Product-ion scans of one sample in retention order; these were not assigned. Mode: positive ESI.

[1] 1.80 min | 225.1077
Peak m/z: 84.0810,109.0668,109.1167,113.0245,119.0869,138.0298,148.0920,151.1099,154.9852,159.9669,163.0254,182.9821,186.9417,189.0359,189.1263,204.0651,206.9772,207.1348,208.1392,215.1004,223.0914,225.1090
Abund: 10,15,21,17,17,17,17,16,17,18,7,11,15,14,16,18,26,18,15,15,17,100

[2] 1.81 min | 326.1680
Peak m/z: 95.0484,110.0645,111.0535,112.0842,144.0627,156.0791,167.1086,179.0139,197.1349,208.1532,226.9837,228.0892,238.1900,243.0584,264.1690,265.1045,282.1813,283.0417,284.0209,310.1568,324.1268,326.1708
Abund: 8,9,8,9,7,9,11,8,10,7,7,7,9,8,8,15,11,8,9,8,9,100

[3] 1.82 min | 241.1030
Peak m/z: 134.9955,137.0254,143.1129,163.0353,173.0795,181.0543,183.0303,189.1261,195.0601,204.9163,205.1216,207.1001,210.0452,218.1190,223.0495,223.0941,223.1298,223.1714,223.2161,225.0736,225.1542,241.1028
Abund: 15,18,18,16,18,11,20,12,10,14,12,10,18,20,11,9,16,10,12,16,18,100

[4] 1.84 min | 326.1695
Peak m/z: 95.0607,99.0760,112.0883,146.0485,151.0875,166.0854,177.0634,184.0716,185.0889,194.0952,237.0570,243.0862,265.0666,267.1229,277.0562,281.1515,283.0180,291.0852,307.9404,310.0548,316.9624,326.1714
Abund: 13,11,13,16,10,20,15,14,11,15,13,19,13,13,13,14,14,12,12,16,16,100

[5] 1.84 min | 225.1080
Peak m/z: 83.0522,98.9789,105.0303,148.1135,159.9713,161.0603,179.1044,181.0847,203.0191,207.1002,208.0554,208.1071,209.1599,225.1093
Abund: 26,18,10,14,14,19,6,9,15,13,10,11,7,100

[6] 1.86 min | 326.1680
Peak m/z: 95.0601,97.0333,109.0751,138.1070,153.0993,156.0777,167.0701,182.0377,208.1592,209.0969,217.9928,219.1469,247.1429,261.1777,263.0316,280.1613,281.0220,308.1472,310.1536,311.0310,311.1610,326.1679
Abund: 11,15,14,13,17,12,12,19,14,17,14,12,12,14,16,11,17,11,14,12,16,100

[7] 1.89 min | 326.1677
Peak m/z: 105.0345,107.0586,124.0918,138.1055,143.0796,156.0761,157.0795,183.1030,208.1589,213.0750,236.1749,248.9744,250.1415,251.0242,255.1109,275.0762,280.1643,281.1504,282.1793,285.0622,315.0332,326.1705
Abund: 9,12,12,9,8,13,8,9,8,8,12,9,8,10,9,8,12,7,9,9,8,100

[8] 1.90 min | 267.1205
Peak m/z: 112.0378,113.0731,136.0713,141.0880,149.1211,159.0776,165.1015,181.0500,183.1003,199.0324,210.0884,219.0199,225.1303,227.0017,227.0347,231.0916,233.0726,237.1215,249.1064,249.1504,251.0842,265.0699
Abund: 100,67,38,62,65,62,80,58,88,42,42,65,42,38,58,47,77,100,58,62,47,50

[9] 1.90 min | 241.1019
Peak m/z: 83.0523,123.1201,149.0603,157.0495,177.0847,181.0848,189.1671,195.1519,207.1001,220.8155,222.0572,223.0851,223.1297,233.0544,235.0103,241.1051
Abund: 16,16,9,8,18,9,15,12,9,10,7,16,13,20,13,100

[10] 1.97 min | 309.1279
Peak m/z: 99.0188,113.0690,122.0454,123.1191,128.0600,139.0541,160.0816,182.0404,199.0889,221.1622,243.1301,253.7993,257.0713,263.1350,269.1256,278.1450,291.1469,293.1488,299.1163,300.1075,307.1832,309.1321
Abund: 9,11,7,9,8,10,8,7,7,7,8,11,9,8,12,7,7,8,12,8,10,100

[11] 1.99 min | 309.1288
Peak m/z: 101.0503,109.0708,121.0419,153.0844,159.0600,175.1370,176.9735,187.0885,205.0789,211.0045,217.0322,277.3316,291.2452,293.1277,294.1753,309.1309
Abund: 7,7,7,8,5,4,4,7,4,5,7,4,4,7,5,100

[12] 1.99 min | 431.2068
Peak m/z: 101.0703,111.0763,147.0757,148.0773,183.0416,185.0403,221.0790,223.0961,229.0135,233.0782,239.0052,240.1148,243.0664,257.1490,268.0969,275.1597,277.0332,278.0584,286.0618,329.1158,331.1200,373.1063
Abund: 17,17,24,18,39,17,20,36,21,33,18,17,17,100,31,68,17,20,17,30,20,20

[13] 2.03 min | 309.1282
Peak m/z: 95.0582,95.0913,125.1293,135.0837,144.0964,153.0920,170.9980,175.1452,181.1414,182.1023,183.1007,196.0603,214.1057,221.1356,221.1682,223.1331,225.8903,255.0923,275.0649,293.2134,307.1460,309.1310
Abund: 6,8,5,5,6,5,5,5,5,5,6,7,6,6,5,6,5,5,5,5,6,100

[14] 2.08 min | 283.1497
Peak m/z: 137.0560,141.0977,151.0708,168.1170,181.1201,183.1007,199.1003,205.1286,222.0842,238.0860,251.0910,253.0799,253.1084,259.0486,260.0945,265.1484,266.1221,266.1449,266.1741,269.0671,281.1492,281.1759
Abund: 57,55,49,51,45,45,53,58,57,57,100,45,58,57,53,91,68,85,66,53,66,45

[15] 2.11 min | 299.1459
Peak m/z: 98.9770,122.0319,125.0978,154.0813,179.0671,239.0696,241.0413,243.0986,251.0966,251.1187,255.0377,258.2663,267.1164,267.1424,275.1171,280.1531,282.0540,283.1726,283.2191,284.1348,291.1056,299.1469
Abund: 23,22,21,23,20,25,21,24,21,19,19,29,22,31,26,21,20,100,25,23,40,67

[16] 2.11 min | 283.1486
Peak m/z: 88.8750,139.0468,157.0170,167.0673,191.1800,196.9419,205.0872,213.0778,219.0050,233.0318,233.0725,239.1589,242.1432,245.0400,246.0792,246.1198,255.9672,265.1379,265.1638,277.0562,281.1133,283.1516
Abund: 14,16,13,15,13,20,14,13,13,19,14,14,15,13,15,13,19,18,21,14,22,100

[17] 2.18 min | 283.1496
Peak m/z: 98.9739,114.0535,128.9855,137.0580,141.0123,152.0610,158.9947,176.0606,177.0078,179.0512,187.1456,201.1197,214.9307,223.0869,237.0694,241.0878,249.1189,266.1475,267.1263,274.1140,281.1017,283.1500
Abund: 14,12,10,16,26,10,11,16,12,11,12,10,15,16,13,18,13,27,12,14,13,100

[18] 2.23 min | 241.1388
Peak m/z: 99.0403,101.0621,116.9900,118.0392,123.0415,129.0374,135.0763,153.0915,159.1201,165.0910,179.1016,181.0873,209.0762,219.0226,220.0671,223.0135,223.1033,223.1295,224.0556,225.1467,235.0466,241.1406
Abund: 15,13,10,19,23,16,10,18,12,16,13,21,16,11,22,11,16,13,24,21,16,100

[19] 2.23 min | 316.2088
Peak m/z: 91.0642,102.0916,103.0922,104.0935,105.0352,123.1162,158.1218,160.0610,161.0779,197.0825,209.0762,213.0747,227.0901,229.0764,251.0913,253.0821,256.1199,263.0913,281.1066,289.9988,301.1784,316.2121
Abund: 19,47,19,19,20,18,20,18,19,25,34,21,25,21,20,18,18,29,28,25,20,100

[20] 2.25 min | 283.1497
Peak m/z: 120.0820,125.1046,127.0411,137.0930,159.0852,167.0211,185.0809,186.9932,188.0732,191.0370,193.1208,197.0903,204.0478,205.1274,224.0708,231.1371,240.1457,244.1899,246.0576,247.1347,269.1057,283.1510
Abund: 19,18,20,22,22,17,26,17,16,23,21,16,20,18,19,26,17,19,17,20,21,100

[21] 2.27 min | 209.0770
Peak m/z: 129.0804,131.0823,140.0701,145.0634,149.0633,151.0361,164.0844,165.1262,166.0571,169.1224,177.0486,179.0270,179.0642,191.0615,193.1233,194.0606,195.0655,209.0779
Abund: 7,11,9,8,6,7,5,11,5,4,9,6,6,8,7,12,5,100

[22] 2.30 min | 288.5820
Peak m/z: 113.0580,154.0622,169.0868,183.0999,183.1322,185.0795,187.0880,190.0744,197.0856,206.0491,206.0920,208.0435,209.0847,211.1458,239.9753,251.1751,258.7974,259.0636,267.0339,268.0741,269.0698,276.0588
Abund: 66,21,20,21,21,55,21,24,25,22,26,22,20,21,25,26,22,36,22,100,26,21

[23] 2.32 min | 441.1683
Peak m/z: 108.0808,161.0677,183.0973,185.0779,193.0789,215.1376,229.0703,239.0608,241.1349,251.1237,252.1388,256.0624,275.0441,308.1603,311.1074,313.1128,322.2096,362.0070,365.2235,379.2043,384.1922,441.1712
Abund: 15,14,17,13,14,55,14,18,25,39,15,14,13,16,15,14,16,14,17,18,15,100

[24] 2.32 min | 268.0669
Peak m/z: 93.0666,97.0330,137.0927,143.0722,183.1111,184.0552,185.0806,189.1339,191.1027,192.0757,194.0514,202.0921,207.0624,211.1256,211.9424,219.8869,240.1236,245.0304,249.1074,249.1472,250.1064,254.0238
Abund: 69,50,48,60,73,67,38,42,44,62,40,77,44,62,42,38,63,40,100,56,50,40

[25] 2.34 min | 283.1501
Peak m/z: 117.0290,137.0954,149.1042,153.0869,155.0694,163.1193,168.0754,181.0581,193.1569,199.0129,207.0543,212.0618,236.0863,236.1414,249.1391,255.0507,265.0507,265.1402,267.1069,267.1679,274.1438,283.1529
Abund: 20,20,20,22,23,32,24,21,20,27,24,24,26,26,24,20,23,29,23,45,27,100

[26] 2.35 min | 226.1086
Peak m/z: 87.0447,105.0325,107.1040,109.0688,116.9794,123.0992,123.1146,126.0241,127.0792,135.0818,147.0806,149.0593,149.0920,159.0249,167.1241,205.1075,207.1137,207.1367,209.1128,211.1001,214.0792,226.1125
Abund: 34,27,27,34,27,31,44,27,28,30,30,33,29,36,37,29,40,100,30,35,33,40

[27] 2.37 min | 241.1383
Peak m/z: 132.1051,137.0279,149.0994,165.0940,177.0929,181.1253,184.0773,185.0513,186.9743,189.1317,193.0491,197.1282,207.1376,211.9981,222.0752,223.0973,223.1271,224.1307,225.1126,225.1550,239.0454,241.1419
Abund: 6,10,9,6,7,7,11,6,7,9,7,13,6,8,6,7,8,6,6,7,8,100

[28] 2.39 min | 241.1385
Peak m/z: 84.0438,86.1052,99.0443,101.0582,102.0898,132.0992,158.9720,161.1362,179.1417,181.0821,194.0794,197.1270,199.0913,207.0971,212.1341,223.0969,223.1402,224.1392,225.0759,225.1242,231.0914,241.1396
Abund: 12,13,10,10,9,23,11,9,8,9,10,16,9,9,11,12,9,9,14,9,8,100

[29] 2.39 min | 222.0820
Peak m/z: 98.9809,141.0666,147.1191,149.0286,154.9874,158.9971,159.0825,163.0352,171.1174,175.1000,177.0025,181.0017,183.1379,189.0438,194.0378,203.0504,204.0687,207.1372,211.1201,214.9569,219.0110,219.0552
Abund: 40,75,60,52,52,35,35,56,40,37,44,52,73,100,60,42,75,37,48,40,69,42

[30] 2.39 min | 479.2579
Peak m/z: 130.0484,156.0777,167.0827,217.0467,223.1029,228.1311,233.0712,236.9742,251.1257,251.1756,252.1275,256.0723,281.0749,291.1124,323.0793,340.1184,355.1555,356.0907,410.0766,413.2727,421.2376,454.1248
Abund: 6,6,5,5,7,7,6,6,100,10,23,11,6,7,6,6,7,6,6,6,6,6

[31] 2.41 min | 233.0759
Peak m/z: 99.0463,115.0339,125.0934,144.0172,158.9997,165.0528,180.1053,186.0955,188.0812,188.1249,197.0985,207.1029,213.9217,214.1489,217.0467,223.0583,225.1900,231.1400,233.0796
Abund: 15,20,21,24,22,28,16,31,17,24,25,22,17,23,27,20,13,19,100

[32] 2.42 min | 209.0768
Peak m/z: 99.0463,107.0503,109.0655,110.0672,119.0867,120.0797,125.0422,133.1002,138.9788,147.1143,149.0615,149.1600,150.0978,166.1214,167.0699,175.0974,177.0528,188.0348,191.0755,192.0622,193.1013,209.0780
Abund: 4,3,5,5,5,6,4,3,3,3,9,3,6,4,4,3,3,6,3,4,5,100

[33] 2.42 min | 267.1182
Peak m/z: 135.0510,141.0856,155.1064,155.1263,174.1001,183.1030,187.1238,187.1483,205.0132,205.1187,209.0802,213.1243,219.1083,220.0939,229.9667,235.0072,249.1127,250.1383,251.0652,259.1312,261.0664,267.1185
Abund: 18,17,13,20,13,16,18,15,10,14,12,12,12,15,12,14,16,16,13,15,13,100

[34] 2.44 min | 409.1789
Peak m/z: 99.0840,123.0482,141.0531,155.0047,159.0825,162.0932,170.0613,171.0965,184.0743,199.0576,207.0541,207.1416,209.0834,213.1069,225.0341,225.1071,255.1490,261.0629,371.1891,393.1993,407.1835,409.1817
Abund: 6,6,6,6,5,6,5,6,6,5,7,5,14,5,6,9,6,12,8,6,10,100

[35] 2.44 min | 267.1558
Peak m/z: 95.0833,96.9507,125.0823,134.9723,135.0672,163.0301,167.0750,167.1008,183.1029,192.1340,201.0490,203.0646,207.0942,211.0130,219.0788,231.1369,232.9236,249.1471,251.0935,251.1219,265.1379,267.1551
Abund: 11,12,17,16,16,19,16,16,14,11,12,16,20,12,21,14,21,16,14,16,16,100

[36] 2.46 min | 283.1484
Peak m/z: 107.0874,139.1126,152.9906,158.0744,168.0804,176.0684,182.0830,183.1218,191.0919,193.0839,207.0885,249.1188,249.1455,249.1848,265.0698,265.1116,265.1410,267.1099,267.1628,269.1153,276.7778,283.1517
Abund: 6,7,7,8,6,6,8,11,6,7,6,7,7,6,7,6,26,7,7,9,7,100

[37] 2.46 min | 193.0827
Peak m/z: 120.0819,137.0393,140.9602,147.0442,156.9596,158.9720,167.0261,174.9735,176.7959,176.9746,177.0767,181.0579,193.0840
Abund: 14,15,11,12,18,11,10,13,18,22,18,17,100

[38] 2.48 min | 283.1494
Peak m/z: 112.0294,139.0493,143.0605,144.0938,149.0603,157.0845,175.0711,175.1133,177.0529,183.0950,185.1202,209.0766,209.1181,223.1655,225.0288,248.1236,259.0705,265.1436,268.0711,272.0737,281.1686,283.1512
Abund: 4,4,4,4,4,6,5,4,4,4,4,4,4,4,5,4,4,9,5,5,4,100

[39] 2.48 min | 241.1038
Peak m/z: 95.0503,99.0444,113.0583,127.0770,132.9579,137.0593,141.0975,143.0876,153.0860,177.1271,195.0586,195.1019,197.1294,207.1400,210.0567,211.0653,220.0675,224.1364,224.2169,231.1158,234.0436,241.1025
Abund: 21,22,17,19,17,19,19,18,24,18,38,17,18,36,20,21,18,17,20,19,19,100

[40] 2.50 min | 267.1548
Peak m/z: 105.0397,109.0646,120.0929,161.0934,171.0784,181.0868,184.1069,187.0923,189.1370,193.0019,203.0704,206.0840,219.0953,227.0168,236.1077,249.0625,249.1313,249.1429,251.0937,251.1299,251.2042,267.1564
Abund: 7,6,10,9,5,10,8,7,8,6,6,6,8,7,6,6,9,10,7,10,6,100

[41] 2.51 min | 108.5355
Peak m/z: 98.5100
Abund: 100

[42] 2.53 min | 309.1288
Peak m/z: 122.0275,125.0243,145.0490,150.0619,163.0224,168.1010,175.0920,178.9684,189.1231,191.1496,211.0592,220.0701,227.0345,271.1314,272.1193,276.0790,290.1413,293.3660,298.0920,307.1187,307.1478,309.1313
Abund: 7,8,9,8,6,8,8,5,6,6,8,7,5,5,5,6,5,5,5,12,19,100

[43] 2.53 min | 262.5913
Peak m/z: 107.0461,111.1058,124.9820,134.9916,144.0649,145.1006,153.0053,158.9956,171.1225,173.0531,177.0070,177.0448,182.0561,189.0683,206.0723,227.0779,242.0830,245.0867,251.0860,252.0813,256.8695,260.0891
Abund: 15,15,15,16,26,18,16,21,16,15,49,16,17,16,23,47,31,20,100,15,15,17

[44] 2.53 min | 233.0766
Peak m/z: 139.0585,181.1248,191.0753,193.9462,194.0488,210.0478,217.1111,230.0602,233.0784
Abund: 17,19,10,13,14,14,15,23,100

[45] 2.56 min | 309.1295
Peak m/z: 101.0620,108.9541,125.0598,130.0641,149.0989,162.0219,165.0682,182.0612,189.0079,193.0650,205.0755,209.1509,219.0548,220.0522,221.1584,227.1363,260.0966,261.1254,267.0802,288.2005,297.1331,309.1292
Abund: 7,7,9,7,7,9,7,10,6,7,7,7,7,8,9,9,7,7,10,7,7,100

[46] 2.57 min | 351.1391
Peak m/z: 136.0803,168.0827,178.0928,181.0443,185.0968,193.0650,195.0291,199.0264,209.0776,250.0762,253.1453,264.1559,265.1407,266.0852,278.1308,288.1532,294.0551,301.0836,321.1309,327.0174,329.0987,351.1412
Abund: 20,19,15,15,26,23,18,20,18,20,17,20,15,16,26,17,26,20,15,25,17,100

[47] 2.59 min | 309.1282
Peak m/z: 131.0518,154.0813,165.1270,169.0604,184.0743,199.1476,205.0132,209.1167,216.0562,217.0702,223.0970,225.1242,227.1216,246.1144,255.1618,261.0293,290.1381,291.0649,291.1363,292.1225,307.1477,309.1317
Abund: 6,8,6,9,6,6,7,7,6,8,8,6,6,8,6,8,9,6,8,8,8,100

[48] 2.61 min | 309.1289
Peak m/z: 75.1051,104.1038,139.0516,160.9948,176.1320,182.0214,187.0994,192.9410,209.1198,243.0647,251.1631,265.0279,265.1219,274.0712,278.0982,289.0877,291.0889,291.1568,293.1856,307.1184,307.1488,309.1303
Abund: 6,4,10,6,4,4,6,6,4,5,6,4,5,5,4,5,4,4,5,9,6,100

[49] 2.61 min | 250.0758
Peak m/z: 95.0406,99.0821,101.0643,115.0361,121.0401,135.0812,154.1234,156.0902,184.0528,184.1042,190.1188,191.1078,193.0656,203.0335,207.0285,208.1015,217.0850,226.1175,228.0682,231.1146,233.0970,250.0720
Abund: 49,65,71,51,47,90,47,61,47,71,49,100,69,55,49,67,61,71,53,57,55,76

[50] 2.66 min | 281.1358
Peak m/z: 113.0625,121.0922,127.0769,145.0539,175.1079,177.1085,179.0673,194.0767,211.0797,231.0538,245.1181,247.0299,247.1457,250.0722,252.0728,253.0539,263.0312,263.1346,263.1701,265.2613,269.0174,281.1353
Abund: 14,12,11,12,11,11,12,14,12,17,12,14,12,12,12,12,12,13,13,13,14,100

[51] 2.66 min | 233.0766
Peak m/z: 103.0539,158.9922,169.1122,178.0905,188.0813,190.0693,193.0792,193.1761,195.0350,198.0138,198.0699,215.0329,217.0756,222.7699,223.0702,224.0827,233.0770
Abund: 22,8,22,17,12,14,15,11,11,13,18,14,15,18,18,18,100

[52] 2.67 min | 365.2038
Peak m/z: 133.1048,139.0505,166.0932,194.0490,201.0717,205.0788,206.0524,213.0372,231.0530,233.0696,234.1255,235.1250,243.1422,247.0268,248.1329,269.1285,291.0242,327.0833,328.7887,345.0948,349.1511,350.1370
Abund: 16,21,16,27,19,17,17,16,21,17,100,22,20,17,18,28,19,19,25,20,17,24

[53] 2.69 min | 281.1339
Peak m/z: 93.0783,99.0444,113.0625,123.0430,153.1237,160.9821,165.0880,167.0339,167.0674,183.1042,189.7757,206.0811,206.9683,211.0884,215.0183,216.1236,245.0557,251.0810,263.1023,263.1379,266.0956,279.1253
Abund: 52,52,49,56,56,46,49,51,52,51,62,44,44,49,59,59,62,56,69,100,57,57

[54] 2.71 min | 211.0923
Peak m/z: 95.0472,99.0452,110.0567,121.0922,126.1044,130.1233,133.1007,135.1135,148.0602,149.0578,152.9536,165.0489,167.0775,172.0538,173.0505,175.1026,177.1243,179.0617,180.0464,188.0477,194.1571,211.0959
Abund: 43,30,27,27,33,32,23,24,28,29,29,26,26,26,23,24,27,31,31,32,23,100

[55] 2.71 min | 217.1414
Peak m/z: 91.0566,105.0352,107.0873,111.0437,111.0765,113.0941,129.0528,131.1088,135.0833,155.0725,159.0348,161.0098,173.0785,174.0895,181.0874,183.0988,184.9995,199.0928,200.0929,201.1083,210.8828,217.1439
Abund: 23,23,18,42,23,31,21,18,20,62,23,20,100,21,19,21,22,19,17,20,20,35

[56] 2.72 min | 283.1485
Peak m/z: 95.0483,97.1057,115.0830,121.0615,123.0460,156.0089,157.1218,161.0983,163.1547,167.1084,183.1083,206.1524,215.0678,222.1253,229.1188,230.1206,231.0611,243.1172,257.0835,265.1438,281.1416,283.1497
Abund: 28,29,24,30,23,30,23,24,27,24,23,27,23,30,26,29,30,27,31,53,52,100

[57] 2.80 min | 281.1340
Peak m/z: 80.0152,99.0437,116.0635,123.0426,138.0178,149.0966,152.0289,169.0603,171.0313,178.0478,179.1016,183.0354,183.1003,230.0994,247.1356,254.0589,259.0829,260.1354,263.1398,271.1281,279.1279,281.1363
Abund: 11,18,10,9,13,9,14,13,9,10,10,11,9,9,13,9,12,9,13,10,15,100

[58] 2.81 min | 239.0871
Peak m/z: 99.0423,111.0806,120.0816,120.1053,128.9831,147.1142,159.1226,161.0942,165.1320,166.0875,193.1034,197.0089,203.0928,207.0626,214.9684,220.0879,221.0491,221.1146,221.1535,227.9115,228.0679,239.0880
Abund: 13,12,15,17,11,15,14,12,12,13,14,13,13,13,14,10,11,10,20,11,15,100

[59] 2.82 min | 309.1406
Peak m/z: 117.0936,121.0390,127.1084,134.9979,139.0522,164.0796,186.0250,192.0127,194.0796,228.1163,237.0941,241.1027,247.1432,265.1479,278.1581,291.1325,293.1243,293.1482,300.1625,301.1120,307.1571,309.1430
Abund: 2,3,2,2,10,2,2,2,2,2,3,3,2,2,3,10,3,2,3,2,2,100

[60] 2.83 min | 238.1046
Peak m/z: 79.0562,89.0573,105.0333,109.0646,113.0600,113.0913,114.0633,115.0631,120.0783,124.9889,139.0775,145.0137,153.1016,159.0576,173.0848,190.0447,192.0992,192.1479,192.1755,201.0944,219.1067,221.1235
Abund: 25,30,39,34,100,31,30,32,37,26,30,30,41,29,28,29,43,41,27,25,47,30

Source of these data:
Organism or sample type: Homo sapiens
MS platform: maXis
Time: Week 4
Clinical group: healthy
Material: skin swab, armpit
Method: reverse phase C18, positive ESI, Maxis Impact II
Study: Lululemon clothes study
